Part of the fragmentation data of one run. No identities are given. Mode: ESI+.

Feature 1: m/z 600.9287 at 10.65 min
big peaks [> 30 %]: 157.1212 / 158.1260 / 215.1626. mid-size peaks [10–30 %]: 175.1321 / 216.1638 / 353.2297 / 371.2407 / 430.2906 / 488.3339 / 545.3545.

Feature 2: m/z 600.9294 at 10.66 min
big peaks [> 30 %]: 157.1219 / 215.1652 / 233.1750 / 273.2058. mid-size peaks [10–30 %]: 115.0726 / 371.2362 / 429.2837 / 430.2830 / 487.3230 / 599.3361.

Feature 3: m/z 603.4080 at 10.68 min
big peaks [> 30 %]: 603.4083. small peaks [≤ 10 %]: 115.0754 / 157.1215 / 206.1331 / 215.1615 / 255.1561 / 273.1980 / 353.2215 / 429.2840 / 601.5263.

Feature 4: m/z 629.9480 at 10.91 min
big peaks [> 30 %]: 115.0739 / 157.1228 / 211.1410 / 215.1634 / 371.2382. mid-size peaks [10–30 %]: 117.0868 / 223.0615 / 355.0748 / 621.4187 / 628.1862.

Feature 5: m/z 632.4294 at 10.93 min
big peaks [> 30 %]: 632.4286. mid-size peaks [10–30 %]: 157.1219. small peaks [≤ 10 %]: 115.0758 / 177.1163 / 201.0185 / 215.1621 / 229.1538 / 244.1246 / 371.2362 / 630.3028.

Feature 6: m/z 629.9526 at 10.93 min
big peaks [> 30 %]: 157.1205 / 215.1646 / 275.1147 / 429.2894. mid-size peaks [10–30 %]: 158.1208 / 223.0616 / 273.1971 / 326.1999 / 371.2435 / 487.3162.

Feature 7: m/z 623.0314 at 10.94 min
big peaks [> 30 %]: 477.9883 / 540.0059 / 558.0176 / 623.0311. mid-size peaks [10–30 %]: 331.9542 / 393.9691 / 413.9767 / 415.9735 / 455.9867 / 475.9908.

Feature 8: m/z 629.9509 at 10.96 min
big peaks [> 30 %]: 157.1211 / 215.1625. mid-size peaks [10–30 %]: 99.0834 / 158.1239 / 175.1325 / 255.1544 / 371.2404 / 429.2835. small peaks [≤ 10 %]: 216.1692 / 295.1974.

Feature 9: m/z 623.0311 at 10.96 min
big peaks [> 30 %]: 477.9894 / 540.0070 / 623.0321. mid-size peaks [10–30 %]: 393.9727 / 413.9773 / 415.9727 / 455.9862 / 475.9955 / 558.0211. small peaks [≤ 10 %]: 331.9574.

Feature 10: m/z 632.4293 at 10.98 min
big peaks [> 30 %]: 632.4302. small peaks [≤ 10 %]: 115.0780 / 157.1212 / 177.1132 / 206.1378 / 215.1645 / 229.1525 / 371.2408 / 429.2707 / 545.3634.

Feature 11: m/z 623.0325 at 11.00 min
big peaks [> 30 %]: 477.9863 / 540.0065 / 558.0136 / 623.0331. mid-size peaks [10–30 %]: 289.9434 / 331.9558 / 393.9713 / 455.9886 / 475.9937 / 541.0123.

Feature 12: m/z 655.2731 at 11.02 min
big peaks [> 30 %]: 655.2781. small peaks [≤ 10 %]: 159.0333 / 244.1289 / 251.0344 / 253.0607 / 299.1051 / 299.3047 / 468.1856 / 564.1968 / 595.2706.

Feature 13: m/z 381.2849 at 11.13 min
big peaks [> 30 %]: 234.1132 / 291.1699 / 336.2264 / 381.2817. mid-size peaks [10–30 %]: 176.0663 / 206.1153 / 225.1669 / 279.1687 / 292.1754 / 337.2282.

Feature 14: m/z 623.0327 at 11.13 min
big peaks [> 30 %]: 477.9874 / 540.0076 / 623.0325. mid-size peaks [10–30 %]: 289.9431 / 393.9690 / 415.9707 / 455.9848 / 475.9928 / 541.0069 / 558.0186.

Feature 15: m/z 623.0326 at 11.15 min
big peaks [> 30 %]: 475.9861 / 477.9935 / 540.0023 / 558.0164 / 623.0338. mid-size peaks [10–30 %]: 331.9588 / 373.9654 / 393.9668 / 413.9782 / 455.9816.

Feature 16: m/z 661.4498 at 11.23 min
big peaks [> 30 %]: 661.4500. mid-size peaks [10–30 %]: 157.1224. small peaks [≤ 10 %]: 115.0730 / 169.0914 / 206.1410 / 209.0176 / 215.1572 / 313.2057 / 429.2831 / 659.3449.

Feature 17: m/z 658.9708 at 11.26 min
big peaks [> 30 %]: 157.1232 / 371.2355 / 429.2773 / 655.2841 / 656.2731 / 657.2939. mid-size peaks [10–30 %]: 215.1634 / 295.1899 / 342.1422 / 493.1705.

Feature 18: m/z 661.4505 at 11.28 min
big peaks [> 30 %]: 661.4473. mid-size peaks [10–30 %]: 157.1192. small peaks [≤ 10 %]: 206.1380 / 215.1653 / 233.1733 / 251.1801 / 268.9951 / 295.1865 / 397.0154 / 429.2783.

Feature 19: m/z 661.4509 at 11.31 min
big peaks [> 30 %]: 661.4524. small peaks [≤ 10 %]: 115.0764 / 157.1218 / 215.1609 / 216.1620 / 273.2129 / 295.1861 / 331.2457 / 371.2389 / 429.2916.

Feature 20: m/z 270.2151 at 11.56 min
big peaks [> 30 %]: 168.1007 / 225.1594 / 226.1403. mid-size peaks [10–30 %]: 112.0736 / 140.1073 / 167.1178 / 169.0842 / 207.1458 / 226.1763 / 270.2133.

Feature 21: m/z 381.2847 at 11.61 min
big peaks [> 30 %]: 112.0771 / 291.1686 / 336.2246 / 381.2832. mid-size peaks [10–30 %]: 234.1116 / 236.1286 / 263.1404 / 279.1703 / 292.1733 / 337.2348.

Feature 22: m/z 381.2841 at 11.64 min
big peaks [> 30 %]: 234.1097 / 279.1703 / 291.1710 / 336.2280 / 381.2849. mid-size peaks [10–30 %]: 126.0909 / 206.1133 / 292.1685 / 337.2308. small peaks [≤ 10 %]: 263.1703.

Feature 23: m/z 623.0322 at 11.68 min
big peaks [> 30 %]: 475.9959 / 540.0033 / 623.0334. mid-size peaks [10–30 %]: 333.9490 / 393.9707 / 413.9711 / 455.9814 / 477.9787 / 541.0111 / 558.0063.

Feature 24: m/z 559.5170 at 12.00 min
big peaks [> 30 %]: 559.5134. mid-size peaks [10–30 %]: 175.0327. small peaks [≤ 10 %]: 160.0344 / 229.0123 / 251.0368 / 259.0617 / 273.1117 / 366.1247 / 382.0909 / 557.4417.

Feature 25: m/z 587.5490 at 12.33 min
big peaks [> 30 %]: 587.5455. mid-size peaks [10–30 %]: 175.0340. small peaks [≤ 10 %]: 176.0361 / 198.9957 / 214.9886 / 313.0388 / 333.1764 / 334.1643 / 346.0566 / 437.2040.

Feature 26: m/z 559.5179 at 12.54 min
big peaks [> 30 %]: 559.5138. mid-size peaks [10–30 %]: 175.0356. small peaks [≤ 10 %]: 215.0279 / 226.0785 / 237.0696 / 273.0720 / 371.1023 / 384.1761 / 427.0885 / 427.2140.

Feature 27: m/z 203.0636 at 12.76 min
big peaks [> 30 %]: 203.0638. mid-size peaks [10–30 %]: 158.1140. small peaks [≤ 10 %]: 96.0432 / 98.0576 / 130.0684 / 149.1082 / 160.1312 / 170.0817 / 176.1300 / 201.1169.

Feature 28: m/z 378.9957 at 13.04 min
big peaks [> 30 %]: 175.0338. mid-size peaks [10–30 %]: 176.0340 / 176.0665 / 336.2277. small peaks [≤ 10 %]: 172.9763 / 234.1065 / 279.0938 / 279.1766 / 291.1690 / 377.1637.

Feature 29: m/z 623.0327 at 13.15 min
big peaks [> 30 %]: 477.9875 / 540.0059 / 558.0142 / 623.0333. mid-size peaks [10–30 %]: 393.9706 / 413.9765 / 415.9715 / 455.9890 / 475.9909 / 541.0063.

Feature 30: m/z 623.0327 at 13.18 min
big peaks [> 30 %]: 477.9892 / 540.0057 / 558.0172 / 623.0325. mid-size peaks [10–30 %]: 331.9521 / 393.9688 / 415.9726 / 455.9898 / 475.9927 / 541.0074.

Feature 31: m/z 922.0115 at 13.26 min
big peaks [> 30 %]: 922.0056. mid-size peaks [10–30 %]: 229.1525 / 230.1102 / 245.1083. small peaks [≤ 10 %]: 246.1166 / 340.1497 / 411.1793 / 622.0212 / 677.9823 / 761.8710.

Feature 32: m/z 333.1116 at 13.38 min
big peaks [> 30 %]: 136.0614. mid-size peaks [10–30 %]: 148.0607 / 204.1247. small peaks [≤ 10 %]: 137.0659 / 148.1011 / 184.0709 / 237.8924 / 257.0090 / 266.9138 / 331.1998.

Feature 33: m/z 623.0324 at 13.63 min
big peaks [> 30 %]: 477.9897 / 540.0056 / 558.0164 / 623.0323. mid-size peaks [10–30 %]: 393.9694 / 413.9752 / 415.9724 / 455.9880 / 475.9926 / 541.0096.

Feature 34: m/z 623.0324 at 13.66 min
big peaks [> 30 %]: 477.9878 / 540.0052 / 558.0170 / 623.0311. mid-size peaks [10–30 %]: 331.9527 / 393.9684 / 413.9758 / 415.9726 / 455.9874 / 475.9931.

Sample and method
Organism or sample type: Cutibacterium acnes
Instrument: maXis
Strain: KPA171202
Method: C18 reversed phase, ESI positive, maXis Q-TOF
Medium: BHI liquid medium
Material: culture supernatant XAD16 extract
Setting: anaerobic culture
Treatment: monoculture
Project: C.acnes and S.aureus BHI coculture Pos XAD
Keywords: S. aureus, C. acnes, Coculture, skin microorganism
